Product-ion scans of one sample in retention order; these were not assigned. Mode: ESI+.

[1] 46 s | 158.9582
```
118.9356   100
100.9414   94
111.9708   80
139.0156   80
113.9615   79
146.9621   79
133.9810   74
125.0054   73
117.9560   71
133.9956   66
146.9330   64
90.9722   60
148.9639   56
135.9698   47
```

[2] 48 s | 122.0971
```
105.0694   100
122.0999   66
105.0448   19
106.0788   11
104.0553   9
```

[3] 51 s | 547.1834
```
337.1053   100
233.0793   19
338.1132   13
338.0876   7
337.0341   4
151.9799   3
```

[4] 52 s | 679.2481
```
365.1373   100
337.1018   78
366.1422   19
337.0518   9
338.1226   5
185.0434   4
366.0303   4
347.1156   4
365.2024   4
337.0164   4
338.0602   4
269.1068   3
338.0855   3
367.1276   3
```

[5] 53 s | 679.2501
```
365.1346   100
337.1036   77
366.1421   45
338.0929   15
337.0588   10
367.1466   5
365.0581   4
366.0681   4
```

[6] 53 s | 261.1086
```
261.1071   100
203.0765   11
118.0928   10
222.9548   8
252.9534   8
132.0859   7
251.0632   6
227.1175   6
201.9823   4
```

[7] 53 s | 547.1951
```
337.1030   100
338.1019   29
233.0806   15
339.1091   7
337.0233   5
233.0381   4
274.7416   4
115.9527   3
321.2005   3
308.9869   3
```

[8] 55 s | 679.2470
```
365.1352   100
337.1035   80
366.1323   21
338.1116   5
238.8726   5
365.0623   5
411.1028   4
366.0952   4
338.0785   4
399.1686   4
299.0775   3
```

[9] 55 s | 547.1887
```
337.1047   100
338.1077   26
233.0686   16
337.0076   7
201.0122   3
```

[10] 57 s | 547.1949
```
337.1008   100
338.1122   29
233.0790   15
339.1141   6
234.0858   6
```

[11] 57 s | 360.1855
```
163.0797   100
105.0329   26
163.0393   14
188.9795   13
311.0089   11
164.0465   11
233.0813   11
237.0919   7
313.1391   7
293.2155   5
```

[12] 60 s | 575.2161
```
365.1364   100
337.1073   64
261.1062   19
233.0847   13
367.1104   12
195.0460   11
366.1495   11
366.1071   9
261.0831   9
234.0819   9
554.1562   9
338.0477   9
338.1209   8
404.1803   8
```

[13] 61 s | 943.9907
```
944.0009   100
391.1857   14
315.0010   14
256.1240   13
323.1092   11
848.4620   10
500.9785   10
338.1149   10
639.9791   9
353.0107   8
902.0134   6
437.8115   5
892.7053   3
```

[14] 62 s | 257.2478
```
257.2502   100
163.0703   25
219.2157   22
173.1614   22
168.1478   19
237.0176   17
153.1327   16
103.0722   15
239.1181   14
235.0960   14
238.2215   12
135.0988   11
135.1241   4
```

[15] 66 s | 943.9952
```
237.9524   100
789.9516   96
337.1020   94
461.1572   91
462.8755   91
765.0485   87
514.8519   78
484.8779   76
901.9936   57
346.0071   39
```

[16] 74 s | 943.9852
```
943.9942   100
424.4874   21
663.2990   14
941.2247   10
664.2359   10
854.8779   8
918.6932   8
262.8786   8
701.7924   4
```

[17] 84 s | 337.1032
```
337.1041   100
337.0560   14
337.0036   6
336.9305   5
336.9610   2
```

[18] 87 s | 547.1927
```
337.1002   100
233.0777   24
234.0753   13
338.1057   12
338.0340   9
339.0965   7
337.0346   7
343.0207   7
336.9985   6
279.0771   6
200.9904   6
339.4145   5
355.1977   3
```

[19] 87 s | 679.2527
```
365.1343   100
337.1086   78
366.1365   44
365.0723   16
337.0305   12
367.1432   12
337.0604   12
285.0626   11
437.1858   11
243.1133   10
365.2026   7
337.4073   7
339.7569   6
333.4010   6
```

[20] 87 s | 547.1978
```
337.0926   100
337.0994   93
338.1157   42
233.0697   19
338.0705   18
86.0034   12
337.0253   11
468.9894   10
339.1005   9
505.2519   7
```

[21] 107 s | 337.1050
```
337.1024   100
294.8914   3
226.1929   3
```

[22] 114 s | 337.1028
```
337.1038   100
337.0486   15
337.0181   6
337.2433   2
```

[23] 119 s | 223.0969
```
131.9794   100
164.0777   45
```

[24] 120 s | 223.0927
```
134.9423   100
```

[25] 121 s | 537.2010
```
337.0981   100
338.0926   36
337.0442   17
399.0858   12
435.1443   12
339.1106   11
233.0844   10
223.0952   9
239.0924   9
225.1100   8
318.2027   7
273.0680   7
163.0430   7
312.2667   6
```

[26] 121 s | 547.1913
```
337.1069   100
233.0744   23
338.0953   10
227.0893   9
337.0498   8
255.0589   7
269.0626   6
490.0673   6
258.9918   6
470.1011   5
337.0113   5
373.1429   5
235.0890   5
436.4510   4
```

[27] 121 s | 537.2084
```
337.1032   100
338.1131   33
337.0182   17
338.0774   14
225.0667   11
227.1276   8
327.1448   5
223.0880   5
```

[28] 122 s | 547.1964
```
337.1051   100
338.1032   40
233.0842   16
365.0417   8
233.0535   7
225.1763   7
288.0736   7
232.9605   6
337.0309   5
339.2211   5
234.0671   4
261.1269   4
342.2402   4
337.3338   4
```

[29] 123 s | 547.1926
```
337.1003   100
338.1017   24
187.1579   19
233.0816   14
217.0786   13
292.0912   13
291.0929   13
201.0710   12
233.0467   12
234.0629   10
230.0591   10
399.1219   9
267.1378   4
336.8207   3
```

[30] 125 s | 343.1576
```
163.0759   100
181.0512   55
164.0669   14
259.0441   10
197.1156   10
303.2292   10
327.1860   8
313.2056   7
285.0354   6
304.8790   4
```

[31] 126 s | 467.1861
```
467.1829   100
171.1801   16
465.2054   14
267.1556   12
306.1435   10
465.1319   9
459.2637   8
253.0984   6
252.9131   5
```

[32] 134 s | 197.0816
```
197.0839   100
181.0788   22
151.0414   16
163.0780   14
125.0642   11
151.0186   11
179.0649   9
152.1078   9
151.0691   8
```

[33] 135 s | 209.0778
```
209.0785   100
194.0624   13
```

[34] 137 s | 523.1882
```
337.1035   100
209.0848   28
338.1045   21
413.0953   10
337.0104   9
475.0262   8
134.0856   7
321.1655   6
337.3838   6
210.0739   6
195.0127   6
157.1260   6
246.1993   5
185.0798   5
```

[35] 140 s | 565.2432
```
251.1271   100
252.1308   27
251.0798   17
337.0995   15
303.0762   12
563.1694   11
338.1034   9
173.0943   9
249.0772   9
277.1047   8
365.0475   8
253.1141   7
317.0703   7
339.1387   7
```

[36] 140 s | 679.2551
```
365.1398   100
337.1067   43
366.1406   20
338.1049   19
366.1069   9
407.1361   5
365.0289   4
339.0908   3
323.1320   3
300.1757   3
```

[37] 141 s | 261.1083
```
209.1224   100
219.0553   84
```

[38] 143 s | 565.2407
```
251.1232   100
252.1327   19
337.1059   12
323.1300   8
251.0802   8
283.1557   8
193.1343   8
257.1405   7
365.1345   6
331.0523   6
366.1358   6
436.0936   5
249.0715   5
235.0869   5
```

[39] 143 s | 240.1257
```
240.1218   100
175.0637   18
155.0851   17
126.0569   17
234.7908   15
163.0820   13
181.0848   6
```

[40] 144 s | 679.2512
```
365.1380   100
337.1051   56
366.1407   15
338.1095   10
365.0645   8
338.0802   5
367.1327   4
267.1016   4
366.0636   3
388.1115   3
452.0193   3
453.1523   3
129.0586   3
```

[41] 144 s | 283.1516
```
283.1489   100
247.2521   21
155.1530   19
281.1400   18
265.1476   17
81.0744   14
171.1428   14
163.1394   13
182.0722   12
101.0578   12
224.0884   10
167.1442   10
203.1311   9
267.1542   9
```

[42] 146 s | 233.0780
```
233.0772   100
157.0809   11
191.0911   9
193.0541   9
189.1203   8
```

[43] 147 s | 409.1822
```
407.1922   100
209.0629   60
276.0745   32
193.1248   30
304.1125   29
407.1589   27
175.1022   26
247.0623   26
339.1910   25
301.7754   24
329.0984   23
228.1255   21
407.0975   21
165.0099   20
```

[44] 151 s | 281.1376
```
109.1010   100
211.1470   100
265.1512   95
251.1372   94
166.0629   86
191.1889   85
165.1527   83
252.1435   82
195.1645   79
167.1421   76
127.0799   73
143.0643   71
177.1294   68
238.1107   67
```

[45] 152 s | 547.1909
```
337.1034   100
233.0756   17
338.0921   13
338.1093   12
387.1440   10
339.1176   5
323.0992   4
394.1446   4
313.0257   4
232.9871   4
125.8268   3
266.1122   3
327.1323   3
309.1281   3
```

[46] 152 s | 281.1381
```
281.1376   100
265.2443   41
241.2184   25
265.1282   22
156.0178   20
258.0663   17
279.1241   16
246.1104   16
223.2075   15
121.0692   14
213.1739   14
225.1131   13
214.1116   11
245.2295   11
```

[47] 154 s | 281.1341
```
281.1319   100
97.1028   39
263.1180   35
263.1758   27
114.9592   24
183.0989   23
225.1086   22
265.2536   22
262.1518   21
159.1793   19
279.2079   18
81.0694   16
241.2209   16
177.0807   15
```

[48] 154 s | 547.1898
```
337.1044   100
338.0948   17
338.1223   16
233.0694   9
253.0852   6
365.1111   6
171.0445   6
283.1086   5
237.1147   5
327.1211   5
545.2535   5
352.1154   4
340.2987   4
365.1417   4
```

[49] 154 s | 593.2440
```
337.0980   100
281.1147   60
283.1380   56
251.1138   40
307.0794   31
281.1366   30
285.1306   30
593.2519   30
365.1396   29
323.1337   27
162.0539   25
222.1032   25
349.1008   24
292.1750   23
```

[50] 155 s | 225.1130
```
225.1118   100
143.0861   20
123.1132   17
207.1431   12
206.9721   9
207.1201   8
```

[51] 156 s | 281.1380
```
246.2312   100
201.1271   94
259.0360   86
149.0972   81
231.0619   74
121.0835   73
265.2589   70
121.1039   68
141.0559   68
177.1290   63
143.1053   61
175.1437   61
265.1475   61
262.1811   59
```

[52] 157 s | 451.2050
```
451.2105   100
347.1549   23
225.0741   16
422.1147   15
421.1469   15
167.0693   13
209.0485   13
421.1830   12
199.0175   11
267.0004   11
279.0612   11
397.2282   11
155.0710   10
229.1109   10
```

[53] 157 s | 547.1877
```
337.1077   100
338.0894   21
338.1124   19
233.0780   16
337.0528   10
305.1051   8
275.0887   7
299.1364   7
229.9361   6
295.1553   6
291.0817   6
101.0611   6
251.1146   6
339.1179   6
```

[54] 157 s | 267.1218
```
249.1561   100
231.0867   79
99.0765   69
93.0747   54
155.0569   53
153.0924   51
197.0148   51
111.0853   49
249.1114   46
265.0496   46
233.1819   41
182.0900   37
178.0983   35
201.8575   17
```

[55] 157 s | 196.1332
```
196.1315   100
180.1032   11
131.0875   11
126.0528   10
154.0640   10
125.9966   8
131.0348   6
135.0440   5
```

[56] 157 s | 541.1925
```
539.1896   100
541.1970   61
283.1554   41
339.1324   38
347.1245   38
348.1361   34
337.0844   32
261.0847   32
318.1258   31
338.1237   30
229.0670   30
348.1076   27
331.9684   26
539.0952   26
```

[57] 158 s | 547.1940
```
337.1032   100
338.1085   23
233.0781   14
337.0346   6
233.0550   5
299.1445   5
339.1141   5
205.0394   5
339.0884   5
353.0625   5
339.1632   4
298.1287   4
513.1721   4
231.0565   4
```

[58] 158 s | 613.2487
```
365.1345   100
421.1901   67
297.1499   45
337.1021   35
298.1751   24
439.1359   22
175.0738   22
422.1833   21
167.0665   20
439.1227   19
271.0807   19
346.1432   18
338.2141   18
187.0741   18
```

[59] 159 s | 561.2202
```
387.1335   100
388.1391   25
249.0675   18
231.0573   12
213.0452   5
405.0963   5
337.1013   4
405.1547   4
182.0665   3
```

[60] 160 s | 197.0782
```
197.0786   100
106.0157   11
```

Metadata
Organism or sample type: Homo sapiens
MS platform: maXis
Material: skin swab
Clinical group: deceased
Method: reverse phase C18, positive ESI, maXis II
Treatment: decomposition of donor body outdoors
Extract: 80% methanol
Title: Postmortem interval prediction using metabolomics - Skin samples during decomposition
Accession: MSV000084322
